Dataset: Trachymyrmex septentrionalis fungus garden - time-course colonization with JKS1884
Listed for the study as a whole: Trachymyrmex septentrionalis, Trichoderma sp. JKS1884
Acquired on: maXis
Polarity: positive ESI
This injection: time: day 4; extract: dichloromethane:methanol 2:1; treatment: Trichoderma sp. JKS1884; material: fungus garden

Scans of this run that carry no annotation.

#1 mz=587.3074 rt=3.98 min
116.0761 [8]
178.0502 [5]
184.0723 [3]
185.1651 [3]
192.0681 [3]
213.1243 [100]
214.1247 [15]
232.0968 [10]
234.1138 [85]
235.1142 [8]
262.1074 [33]
263.1107 [3]
263.1385 [3]
558.0124 [9]

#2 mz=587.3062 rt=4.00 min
116.0746 [8]
178.0533 [4]
192.0685 [3]
213.1247 [82]
213.1635 [3]
214.1300 [14]
232.0939 [2]
234.1130 [100]
235.1175 [19]
262.1086 [43]
263.1090 [5]
375.2067 [2]
455.9868 [4]
558.0148 [14]

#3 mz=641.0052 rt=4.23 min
284.1407 [7]
306.1164 [9]
335.0660 [9]
337.1925 [8]
400.0153 [8]
514.2256 [10]
517.9957 [10]
520.0166 [8]
526.7900 [7]
542.2513 [17]
579.0412 [8]
582.0121 [9]
602.0250 [100]
603.0375 [16]

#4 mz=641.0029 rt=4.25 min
111.0842 [9]
136.0848 [8]
141.0745 [7]
191.0333 [8]
239.0578 [8]
249.0703 [11]
266.9236 [7]
302.1985 [8]
441.2059 [8]
562.0128 [10]
602.0242 [100]
603.0229 [37]
622.0249 [7]
637.9848 [9]

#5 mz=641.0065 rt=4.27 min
120.0806 [5]
189.0858 [6]
196.0665 [6]
268.9802 [6]
333.2021 [5]
358.8951 [6]
441.2231 [6]
510.2232 [5]
579.2206 [7]
582.0241 [8]
602.0233 [100]
603.0222 [20]
631.0048 [5]
637.9764 [5]

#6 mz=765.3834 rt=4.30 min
166.0522 [16]
249.0872 [25]
263.1394 [31]
264.1530 [8]
277.0820 [100]
278.0915 [10]
279.0701 [3]
362.1680 [4]
390.1183 [4]
390.1649 [43]
391.1691 [14]
503.2397 [6]
622.0344 [5]
705.9806 [6]

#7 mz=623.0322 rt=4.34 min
289.9432 [6]
331.9541 [11]
351.9596 [9]
393.9701 [21]
413.9752 [14]
415.9720 [13]
455.9874 [20]
457.9824 [7]
475.9920 [23]
477.9879 [38]
540.0056 [100]
541.0082 [11]
558.0164 [33]
623.0325 [91]

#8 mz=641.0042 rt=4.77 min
153.0992 [12]
187.1240 [10]
265.0925 [11]
320.1926 [11]
324.8883 [10]
332.1230 [10]
455.9756 [12]
518.0023 [16]
582.0312 [12]
602.0237 [100]
603.0329 [32]
622.0483 [11]
637.3911 [12]
641.0012 [25]

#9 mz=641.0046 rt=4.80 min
124.0871 [13]
181.1027 [16]
183.1194 [14]
199.0677 [14]
263.1690 [18]
318.0042 [20]
469.2870 [14]
537.9838 [14]
561.3948 [16]
579.2679 [19]
600.5937 [18]
602.0190 [100]
603.0366 [15]
637.9648 [28]

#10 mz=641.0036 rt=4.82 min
133.1081 [11]
191.1062 [12]
215.1297 [11]
245.1241 [11]
299.2046 [12]
302.0742 [13]
349.1863 [14]
388.2067 [13]
518.0153 [11]
540.0160 [18]
582.2704 [15]
602.0237 [100]
603.0181 [23]
641.0011 [28]

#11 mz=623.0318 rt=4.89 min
289.9435 [7]
331.9543 [10]
351.9587 [9]
393.9697 [23]
413.9758 [14]
415.9727 [14]
455.9875 [20]
457.9831 [6]
475.9924 [23]
477.9886 [38]
540.0059 [100]
541.0087 [12]
558.0167 [34]
623.0323 [90]

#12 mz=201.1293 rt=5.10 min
103.0623 [11]
107.0553 [44]
117.0741 [34]
127.0563 [15]
130.0826 [13]
131.0522 [22]
144.0610 [55]
145.0666 [92]
145.1053 [24]
155.0636 [34]
158.0750 [72]
159.0796 [24]
173.0971 [100]
201.1278 [38]

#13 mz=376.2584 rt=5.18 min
126.0587 [2]
208.1462 [4]
209.1301 [19]
210.1298 [2]
218.1300 [7]
219.1175 [2]
275.1758 [10]
292.2020 [25]
293.1868 [17]
294.1895 [2]
302.1860 [30]
303.1891 [5]
358.2488 [3]
376.2583 [100]

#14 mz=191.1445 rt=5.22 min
103.0586 [8]
105.0766 [15]
107.0534 [100]
108.0586 [7]
121.0681 [49]
131.0517 [5]
132.0612 [6]
133.0630 [5]
135.0847 [11]
145.0669 [7]
146.0759 [10]
147.0787 [5]
149.0957 [5]
161.1002 [14]

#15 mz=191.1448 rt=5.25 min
107.0542 [100]
108.0592 [6]
121.0333 [3]
121.0682 [19]
122.0697 [5]
131.0537 [7]
131.0862 [2]
132.0625 [8]
133.0660 [8]
135.0836 [12]
145.0673 [4]
146.0795 [4]
149.0998 [4]
161.0988 [6]

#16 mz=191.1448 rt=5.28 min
98.9908 [3]
103.0556 [8]
107.0545 [100]
108.0580 [14]
121.0676 [26]
133.0650 [8]
135.0491 [5]
135.0810 [8]
141.0419 [4]
149.0961 [8]
150.0959 [4]
155.0650 [6]
163.1102 [3]
174.0713 [3]

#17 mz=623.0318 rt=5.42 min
289.9432 [7]
331.9543 [11]
351.9605 [9]
393.9698 [20]
413.9762 [14]
415.9720 [13]
455.9874 [17]
457.9821 [5]
475.9929 [23]
477.9884 [37]
540.0052 [100]
541.0065 [10]
558.0156 [33]
623.0319 [96]

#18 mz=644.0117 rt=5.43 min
178.0539 [6]
271.1086 [8]
287.1093 [7]
305.1656 [6]
314.8315 [6]
326.0992 [6]
331.1866 [100]
332.1920 [48]
335.2198 [14]
353.1693 [6]
602.0223 [17]
604.0222 [7]
626.3734 [6]
644.0098 [26]

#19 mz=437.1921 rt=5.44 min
153.1149 [4]
184.0707 [4]
184.1424 [5]
212.1337 [6]
268.1914 [18]
292.2020 [5]
329.1466 [4]
336.2296 [4]
347.1194 [4]
347.1539 [6]
355.1706 [4]
365.1611 [17]
435.2259 [4]
437.1935 [100]

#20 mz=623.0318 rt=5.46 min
289.9415 [6]
331.9535 [10]
351.9587 [8]
393.9699 [18]
413.9767 [14]
415.9709 [14]
455.9857 [19]
457.9836 [6]
475.9940 [22]
477.9883 [36]
540.0060 [93]
541.0076 [10]
558.0157 [31]
623.0327 [100]

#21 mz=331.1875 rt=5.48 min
95.0935 [11]
97.0690 [8]
121.1066 [7]
125.0763 [7]
147.1158 [11]
163.1635 [7]
195.1421 [7]
196.1447 [8]
207.1407 [9]
268.2711 [7]
269.1518 [7]
279.9085 [7]
329.1868 [10]
331.1861 [100]

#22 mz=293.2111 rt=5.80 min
102.0900 [7]
120.0522 [8]
123.1230 [14]
145.0472 [22]
151.1138 [14]
159.0693 [9]
165.1227 [7]
167.1092 [7]
189.1158 [8]
202.1046 [12]
210.0852 [6]
228.1317 [8]
284.1828 [6]
293.2090 [100]

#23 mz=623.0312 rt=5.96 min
289.9440 [7]
331.9542 [13]
351.9611 [7]
393.9711 [21]
413.9747 [14]
415.9713 [14]
455.9872 [19]
457.9829 [6]
475.9932 [24]
477.9887 [38]
540.0061 [100]
541.0073 [12]
558.0160 [36]
623.0325 [94]

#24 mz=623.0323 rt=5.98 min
289.9441 [7]
331.9543 [11]
351.9586 [9]
393.9691 [23]
413.9759 [17]
415.9717 [13]
455.9854 [20]
457.9821 [7]
475.9916 [24]
477.9887 [40]
540.0052 [100]
541.0087 [12]
558.0157 [34]
623.0313 [91]

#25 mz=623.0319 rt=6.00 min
289.9440 [6]
331.9532 [12]
351.9586 [9]
393.9696 [21]
413.9762 [13]
415.9714 [14]
455.9872 [20]
457.9807 [6]
475.9935 [24]
477.9880 [38]
540.0056 [97]
541.0079 [12]
558.0163 [33]
623.0303 [100]

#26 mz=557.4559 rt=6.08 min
131.0897 [13]
133.1020 [10]
145.1031 [11]
147.1195 [12]
161.1361 [16]
173.1340 [13]
175.1466 [14]
199.1444 [11]
265.2180 [11]
293.2497 [12]
313.2523 [17]
317.2481 [14]
539.4480 [14]
557.4504 [100]

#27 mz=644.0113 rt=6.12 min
135.0815 [14]
206.1289 [100]
238.1154 [3]
247.1261 [4]
331.1908 [4]
333.2069 [4]
335.2183 [29]
351.1880 [5]
644.0159 [2]

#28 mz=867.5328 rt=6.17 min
296.1961 [22]
300.1569 [25]
381.2485 [28]
413.2404 [32]
498.2907 [100]
499.2954 [27]
523.3231 [22]
608.3765 [27]
612.4065 [54]
613.4091 [17]
711.4037 [51]
712.4044 [24]
810.4702 [20]
839.5378 [28]

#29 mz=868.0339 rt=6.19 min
296.1973 [36]
381.2484 [41]
399.2270 [32]
413.2396 [29]
484.2802 [32]
498.2885 [100]
509.3017 [25]
523.3231 [33]
608.3737 [36]
612.4048 [77]
613.4122 [39]
711.4001 [67]
712.4048 [33]
839.5330 [39]

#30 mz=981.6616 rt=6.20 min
217.0818 [26]
228.0755 [5]
229.0819 [100]
230.0867 [8]
247.0893 [10]
251.0803 [5]
257.1174 [6]
339.1877 [42]
340.1969 [12]
351.1825 [6]
352.1864 [5]
357.2000 [91]
358.2037 [16]
527.2585 [5]

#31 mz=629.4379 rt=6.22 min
104.1135 [8]
131.0881 [9]
207.1012 [30]
208.1083 [9]
247.1299 [8]
251.0904 [12]
259.0891 [10]
315.1558 [35]
317.2090 [100]
318.2126 [32]
335.2137 [14]
351.1821 [23]
365.1346 [31]
369.1971 [15]

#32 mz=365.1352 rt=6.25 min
105.0396 [11]
133.1014 [4]
136.0159 [4]
146.0020 [3]
149.1012 [6]
158.1207 [5]
163.1179 [5]
180.1443 [4]
184.0756 [5]
233.1508 [4]
249.0643 [5]
281.0389 [4]
322.1448 [5]
365.1357 [100]

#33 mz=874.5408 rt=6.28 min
300.1554 [37]
381.2493 [31]
413.2390 [64]
498.2929 [37]
512.3073 [100]
513.3106 [31]
523.3250 [25]
608.3764 [35]
612.4070 [55]
613.4122 [22]
626.4203 [21]
711.4017 [21]
725.4196 [29]
839.5319 [23]

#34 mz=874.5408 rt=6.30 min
184.0764 [22]
296.1956 [24]
300.1545 [34]
381.2509 [35]
413.2372 [68]
414.2431 [20]
498.2978 [21]
512.3063 [100]
513.3107 [37]
523.3218 [19]
608.3782 [31]
612.4078 [51]
725.4186 [36]
839.5363 [20]

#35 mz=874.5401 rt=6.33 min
184.0768 [64]
296.1982 [24]
300.1525 [32]
381.2466 [29]
399.2233 [33]
413.2414 [47]
498.2919 [100]
499.2939 [27]
512.3113 [19]
608.3743 [33]
612.4112 [45]
711.4036 [23]
725.4183 [37]
726.4242 [20]

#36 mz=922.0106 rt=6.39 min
179.1304 [3]
181.0688 [3]
185.1303 [3]
211.1404 [5]
240.0982 [3]
274.9702 [4]
299.1988 [3]
301.1422 [18]
302.1448 [4]
368.1619 [7]
567.0497 [3]
610.0876 [3]
617.3850 [3]
922.0114 [100]

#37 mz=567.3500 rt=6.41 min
101.0767 [12]
102.0803 [3]
128.0758 [21]
145.1014 [3]
214.1558 [5]
228.1338 [3]
242.1479 [5]
252.2777 [3]
256.1294 [100]
257.1329 [14]
341.2230 [4]
369.2151 [14]
370.2146 [3]
482.2943 [5]

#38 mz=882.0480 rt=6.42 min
184.0768 [29]
296.1970 [36]
300.1541 [62]
413.2386 [82]
498.2888 [65]
512.3068 [100]
513.3079 [34]
523.3264 [36]
608.3775 [32]
612.4041 [31]
626.4166 [53]
634.3866 [28]
711.4050 [52]
853.5509 [27]

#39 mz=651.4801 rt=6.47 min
177.1291 [19]
182.0466 [8]
195.1014 [10]
207.0998 [100]
208.1030 [15]
252.1200 [7]
319.2212 [14]
335.1863 [14]
337.2351 [41]
338.2393 [8]
353.1973 [42]
353.2291 [12]
371.2133 [14]
380.2422 [9]

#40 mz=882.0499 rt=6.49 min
296.1965 [21]
300.1547 [44]
381.2501 [31]
413.2401 [74]
498.2918 [39]
512.3080 [100]
513.3115 [33]
608.3766 [36]
612.4071 [58]
613.4144 [23]
626.4240 [21]
725.4243 [20]
739.4350 [38]
839.5304 [30]

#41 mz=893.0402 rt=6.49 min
296.1962 [24]
300.1521 [47]
381.2526 [17]
413.2390 [71]
414.2407 [17]
498.2866 [31]
512.3080 [100]
513.3151 [27]
612.4118 [17]
634.3815 [25]
648.3976 [19]
725.4262 [16]
739.4439 [31]
861.5146 [26]

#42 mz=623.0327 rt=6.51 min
289.9423 [5]
331.9541 [10]
351.9607 [9]
393.9699 [20]
413.9774 [14]
415.9718 [15]
455.9854 [16]
457.9805 [5]
475.9931 [20]
477.9902 [34]
540.0059 [90]
541.0093 [10]
558.0161 [33]
623.0330 [100]

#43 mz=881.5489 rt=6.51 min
184.0747 [16]
296.1962 [18]
300.1552 [45]
381.2480 [21]
413.2388 [49]
414.2509 [16]
498.2936 [24]
512.3096 [100]
513.3082 [17]
608.3705 [24]
612.4078 [35]
613.4099 [15]
739.4349 [24]
839.5304 [20]

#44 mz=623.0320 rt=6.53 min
289.9432 [8]
331.9530 [14]
351.9608 [8]
393.9714 [29]
413.9754 [15]
415.9709 [14]
455.9867 [23]
457.9828 [7]
475.9933 [25]
477.9887 [41]
540.0061 [100]
541.0086 [13]
558.0154 [36]
623.0322 [93]

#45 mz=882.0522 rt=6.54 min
184.0740 [61]
296.1997 [26]
300.1541 [60]
381.2496 [28]
413.2377 [52]
498.2934 [58]
512.3073 [100]
513.3071 [22]
537.3380 [24]
612.4081 [52]
622.3868 [23]
626.4252 [41]
711.4072 [27]
725.4186 [23]

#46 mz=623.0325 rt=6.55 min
289.9413 [6]
331.9542 [14]
351.9585 [9]
353.9551 [6]
393.9697 [23]
413.9764 [14]
415.9722 [14]
455.9883 [20]
475.9922 [22]
477.9885 [34]
540.0060 [100]
541.0084 [11]
558.0159 [32]
623.0331 [89]

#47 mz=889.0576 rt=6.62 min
296.1996 [19]
300.1562 [39]
381.2543 [18]
412.2560 [16]
413.2415 [65]
512.3073 [100]
513.3113 [36]
523.3240 [18]
608.3737 [22]
626.4252 [42]
627.4198 [27]
739.4382 [33]
740.4383 [20]
853.5526 [18]

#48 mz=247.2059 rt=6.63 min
107.0540 [100]
108.0599 [15]
109.0577 [4]
121.0691 [4]
124.0890 [21]
125.0985 [7]
134.0785 [5]
135.0849 [44]
148.0898 [6]
152.9863 [5]
163.1132 [24]
165.1161 [5]
205.0874 [5]
228.2423 [5]

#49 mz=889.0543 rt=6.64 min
296.1986 [21]
300.1570 [68]
381.2458 [28]
413.2400 [93]
498.2892 [58]
509.3109 [24]
512.3048 [100]
513.3075 [28]
608.3713 [24]
612.4070 [27]
626.4150 [36]
634.3967 [27]
725.4166 [54]
739.4384 [30]

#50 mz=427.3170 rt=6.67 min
119.0920 [95]
145.1024 [54]
149.1370 [80]
162.1292 [50]
184.0728 [52]
197.1318 [98]
199.1460 [100]
211.1508 [49]
223.1534 [55]
239.1376 [68]
247.0807 [47]
265.1203 [45]
267.1781 [56]
284.1736 [49]

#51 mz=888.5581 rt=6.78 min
296.1983 [25]
300.1540 [45]
381.2497 [35]
413.2390 [80]
426.2745 [21]
498.2949 [34]
509.3089 [21]
512.3080 [100]
513.3098 [26]
612.4070 [48]
622.3901 [24]
725.4168 [17]
739.4366 [37]
853.5494 [25]

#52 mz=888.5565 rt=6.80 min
296.1948 [19]
300.1555 [41]
381.2469 [32]
413.2390 [52]
426.2710 [16]
509.3095 [22]
512.3073 [100]
513.3099 [33]
612.4038 [45]
622.3940 [16]
739.4341 [29]
740.4351 [16]
750.4543 [15]
838.5227 [14]

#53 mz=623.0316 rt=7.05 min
289.9424 [6]
331.9541 [14]
351.9602 [9]
353.9576 [6]
393.9706 [20]
413.9770 [12]
415.9721 [14]
455.9858 [19]
475.9936 [21]
477.9892 [38]
540.0062 [96]
541.0090 [11]
558.0171 [29]
623.0324 [100]

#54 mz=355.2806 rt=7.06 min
104.0669 [3]
108.0622 [4]
110.9747 [3]
119.0940 [4]
149.0653 [3]
161.0949 [3]
169.0954 [3]
178.1496 [4]
249.1129 [3]
294.3215 [3]
312.1558 [3]
335.1873 [5]
336.3708 [6]
355.2785 [100]

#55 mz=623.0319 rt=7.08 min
125.9960 [6]
289.9432 [7]
331.9553 [11]
351.9600 [9]
393.9684 [22]
413.9756 [14]
415.9706 [15]
455.9851 [20]
475.9936 [23]
477.9882 [35]
540.0050 [100]
541.0069 [11]
558.0146 [33]
623.0315 [94]

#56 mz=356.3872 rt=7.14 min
282.3199 [3]
296.3307 [52]
297.3323 [11]
298.3399 [2]
338.3774 [100]
339.3803 [22]
354.3758 [6]
354.4040 [11]
356.3867 [14]

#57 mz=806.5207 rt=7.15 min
153.1313 [4]
180.1400 [13]
184.0745 [100]
185.0743 [16]
208.0031 [4]
220.1839 [4]
231.2135 [4]
263.2458 [4]
278.1222 [5]
306.2776 [4]
337.2762 [5]
352.1479 [4]
597.4888 [16]
598.4930 [11]

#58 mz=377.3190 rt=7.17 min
107.0919 [7]
121.1091 [4]
142.0811 [9]
149.1352 [12]
157.1037 [100]
158.1079 [12]
159.1210 [41]
160.1234 [7]
171.1185 [10]
173.1335 [4]
197.1367 [7]
237.1623 [4]
251.1783 [4]
377.3201 [46]

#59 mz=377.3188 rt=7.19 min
105.0757 [7]
107.0900 [10]
121.1092 [7]
142.0819 [9]
144.0966 [8]
157.1041 [100]
158.1057 [14]
159.1191 [52]
163.1468 [10]
171.1222 [11]
197.1341 [18]
249.1596 [8]
252.1849 [8]
377.3179 [45]

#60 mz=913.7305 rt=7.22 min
177.1668 [8]
189.1644 [22]
191.1808 [100]
203.1804 [37]
205.1932 [18]
217.1897 [12]
229.1959 [10]
235.1682 [10]
247.1675 [10]
249.1848 [46]
411.3593 [49]
412.3646 [30]
439.3542 [49]
440.3597 [21]

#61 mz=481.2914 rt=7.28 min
256.3002 [1]
355.2230 [65]
356.2265 [14]
373.2362 [2]
481.2907 [100]

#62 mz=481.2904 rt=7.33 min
120.9910 [2]
133.0909 [2]
139.1195 [2]
197.1172 [2]
256.3001 [2]
296.3373 [2]
355.1793 [3]
355.2242 [46]
356.2288 [16]
373.2341 [3]
374.2293 [3]
478.2783 [2]
478.5458 [2]
481.2896 [100]

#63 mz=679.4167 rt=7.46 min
125.0054 [3]
184.0754 [100]
185.0771 [5]
323.1871 [3]
539.4520 [2]
679.4191 [80]

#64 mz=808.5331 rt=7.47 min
135.1211 [6]
146.9866 [17]
184.0755 [100]
185.0787 [10]
207.9986 [6]
245.2322 [6]
278.1177 [9]
337.2691 [5]
352.1606 [7]
491.3717 [8]
493.3835 [5]
551.3608 [5]
599.5101 [13]
600.5189 [8]

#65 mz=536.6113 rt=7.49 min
98.0647 [1]
166.1010 [1]
188.0726 [1]
243.0563 [1]
282.2789 [3]
284.3338 [6]
285.3354 [2]
292.0742 [1]
353.1610 [1]
423.2570 [1]
442.0851 [1]
520.5922 [1]
534.5942 [5]
536.6096 [100]

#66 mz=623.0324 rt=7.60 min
289.9433 [6]
331.9528 [14]
351.9611 [9]
393.9708 [24]
413.9748 [18]
415.9716 [14]
455.9856 [19]
457.9823 [8]
475.9937 [23]
477.9887 [42]
540.0052 [100]
541.0095 [13]
558.0181 [33]
623.0322 [93]

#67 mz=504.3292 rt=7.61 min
190.1275 [19]
208.1297 [9]
216.0985 [16]
218.1233 [21]
235.0871 [9]
236.1307 [18]
252.1255 [14]
254.1348 [31]
332.1775 [9]
392.1968 [9]
444.3059 [29]
445.3203 [11]
502.3028 [11]
504.3290 [100]

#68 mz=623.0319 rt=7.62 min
289.9420 [8]
331.9535 [12]
351.9611 [10]
393.9706 [24]
413.9765 [17]
415.9728 [14]
455.9873 [19]
457.9837 [7]
475.9944 [23]
477.9901 [41]
540.0066 [100]
541.0083 [10]
558.0160 [34]
623.0330 [98]

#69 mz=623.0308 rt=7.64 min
289.9419 [8]
331.9528 [13]
351.9595 [11]
353.9558 [6]
393.9698 [23]
413.9756 [15]
415.9718 [14]
455.9867 [19]
475.9946 [22]
477.9884 [39]
540.0054 [100]
541.0084 [12]
558.0162 [32]
623.0316 [96]

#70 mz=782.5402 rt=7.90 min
184.0754 [100]
201.0381 [26]
202.0454 [6]
203.0557 [16]
312.1180 [9]
313.1248 [6]
320.2552 [17]
390.2964 [13]
404.3161 [11]
554.3255 [7]
582.3580 [6]
583.3652 [5]
612.3682 [7]
782.5402 [22]

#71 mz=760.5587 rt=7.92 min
138.0952 [22]
145.1048 [5]
156.1048 [5]
184.0756 [100]
185.0775 [5]
257.2257 [7]
272.2590 [16]
273.2196 [6]
274.2500 [7]
275.2374 [7]
278.2471 [7]
290.2471 [9]
292.2613 [5]
308.2565 [10]

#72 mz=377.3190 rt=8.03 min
142.0808 [13]
149.1368 [25]
155.0911 [7]
157.1042 [100]
158.1083 [13]
159.1198 [39]
171.1164 [16]
197.1337 [11]
209.1312 [7]
211.1502 [10]
251.1810 [9]
253.1937 [7]
375.2980 [7]
377.3175 [75]

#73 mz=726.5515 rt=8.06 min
146.9866 [17]
159.1194 [18]
184.0738 [100]
193.1957 [21]
238.1158 [17]
245.2249 [25]
257.2290 [29]
274.2544 [81]
275.2354 [39]
297.1320 [17]
542.4929 [68]
543.4958 [34]
587.4935 [21]
666.4793 [54]

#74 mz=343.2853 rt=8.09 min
125.0025 [14]
133.1032 [5]
138.1080 [3]
184.0747 [100]
185.0802 [8]
208.2068 [48]
209.2069 [16]
284.2913 [23]
285.2902 [4]
296.2828 [4]
312.3391 [3]
340.3908 [4]
341.2710 [4]
341.3935 [8]

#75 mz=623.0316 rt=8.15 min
289.9435 [7]
331.9531 [10]
351.9591 [7]
353.9554 [5]
393.9704 [21]
413.9755 [16]
415.9696 [15]
455.9861 [21]
475.9941 [21]
477.9884 [40]
540.0059 [100]
541.0095 [11]
558.0145 [32]
623.0316 [100]

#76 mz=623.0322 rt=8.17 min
291.9384 [6]
331.9547 [14]
351.9584 [8]
393.9689 [22]
413.9767 [13]
415.9742 [13]
455.9878 [17]
457.9831 [7]
475.9939 [23]
477.9886 [41]
540.0053 [100]
541.0084 [13]
558.0172 [33]
623.0312 [96]

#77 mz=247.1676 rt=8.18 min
106.0793 [7]
107.0689 [14]
124.0913 [100]
125.0947 [24]
148.0873 [19]
149.0936 [10]
150.0742 [5]
158.1518 [5]
159.0831 [6]
189.1150 [8]
232.0965 [5]

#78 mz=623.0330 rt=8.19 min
289.9427 [6]
331.9527 [11]
351.9588 [9]
393.9704 [22]
413.9758 [14]
415.9722 [14]
455.9869 [18]
457.9826 [6]
475.9917 [22]
477.9880 [36]
540.0052 [100]
541.0079 [13]
558.0147 [28]
623.0316 [87]

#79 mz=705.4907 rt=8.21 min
184.0752 [100]
185.0791 [6]
211.0586 [3]
223.1322 [2]
263.1255 [3]
463.2660 [11]
464.2702 [3]
475.2660 [2]
487.2659 [10]
488.2700 [3]
557.3447 [3]
575.3566 [4]
617.4032 [6]
618.4058 [3]

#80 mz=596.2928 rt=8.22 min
131.0920 [5]
195.1046 [3]
239.0930 [3]
441.2206 [4]
497.2791 [11]
576.6078 [3]
592.6718 [23]
593.4069 [4]
593.4658 [3]
593.6755 [86]
594.3790 [3]
594.6186 [15]
594.6840 [23]
596.2932 [100]

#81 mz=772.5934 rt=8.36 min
184.0751 [84]
247.2416 [15]
257.2254 [27]
274.2517 [35]
275.2375 [57]
280.2625 [18]
282.2788 [14]
292.2626 [51]
293.2678 [15]
300.2890 [100]
301.2925 [22]
310.2731 [15]
574.5178 [34]
592.5296 [20]

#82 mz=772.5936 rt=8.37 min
184.0753 [100]
245.2264 [10]
257.2250 [20]
274.2532 [29]
275.2372 [47]
280.2636 [13]
282.2810 [10]
292.2633 [40]
300.2895 [76]
301.2917 [12]
310.2725 [11]
574.5186 [22]
575.5240 [11]
592.5314 [12]

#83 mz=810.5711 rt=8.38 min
184.0752 [75]
201.0386 [100]
202.0441 [26]
203.0530 [83]
312.1179 [39]
313.1253 [38]
348.2867 [57]
418.3291 [60]
432.3440 [32]
582.3623 [33]
610.3962 [26]
611.3979 [25]
640.4057 [32]
810.5691 [96]

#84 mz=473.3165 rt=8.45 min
173.0359 [4]
249.0686 [30]
250.0722 [6]
305.1296 [89]
306.1318 [10]
361.1908 [100]
362.1970 [23]
363.1981 [3]
417.2526 [17]
418.2506 [4]
473.3217 [3]

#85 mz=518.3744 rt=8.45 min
249.0687 [12]
305.1284 [35]
306.1366 [5]
361.1921 [100]
362.1932 [22]
363.1937 [2]
417.2544 [36]
418.2572 [8]
473.3171 [7]
474.3155 [3]

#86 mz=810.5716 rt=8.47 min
184.0747 [30]
348.2875 [5]
349.2914 [3]
384.1614 [9]
640.4023 [4]
641.4107 [3]
666.4199 [100]
667.4229 [38]
668.4228 [10]
778.5546 [4]
779.5457 [4]
792.5672 [6]
793.5648 [4]
810.5681 [14]

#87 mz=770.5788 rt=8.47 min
138.0949 [43]
156.1046 [10]
184.0757 [100]
245.2236 [8]
262.2525 [9]
272.2364 [11]
273.2238 [15]
290.2460 [26]
291.2340 [13]
300.2907 [16]
308.2549 [9]
420.3443 [25]
438.3636 [13]
590.5083 [8]

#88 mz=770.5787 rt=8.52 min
138.0948 [51]
156.1050 [14]
184.0753 [100]
185.0789 [14]
273.2182 [18]
282.2777 [14]
290.2498 [38]
291.2350 [16]
300.2912 [27]
308.2604 [14]
420.3481 [34]
421.3459 [12]
438.3542 [19]
572.5104 [16]

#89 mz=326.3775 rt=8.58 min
200.0934 [4]
219.0645 [3]
221.0939 [3]
229.1646 [3]
270.2640 [4]
271.2531 [4]
282.1413 [4]
284.2890 [11]
324.2688 [3]
324.3249 [11]
326.3755 [100]

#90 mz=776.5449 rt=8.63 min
109.1066 [17]
135.1208 [11]
175.1485 [8]
180.1398 [11]
184.0734 [86]
185.0770 [13]
265.2502 [16]
339.2876 [18]
341.3030 [10]
352.1535 [11]
493.3911 [28]
601.5190 [100]
602.5214 [45]
603.5252 [9]

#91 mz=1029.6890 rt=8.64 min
333.2012 [25]
335.2189 [23]
445.2601 [22]
557.3399 [21]
571.3607 [22]
587.3558 [22]
629.3631 [39]
669.3978 [21]
757.4835 [27]
781.4892 [31]
853.5128 [22]
941.5971 [86]
942.6061 [66]
1029.6884 [100]
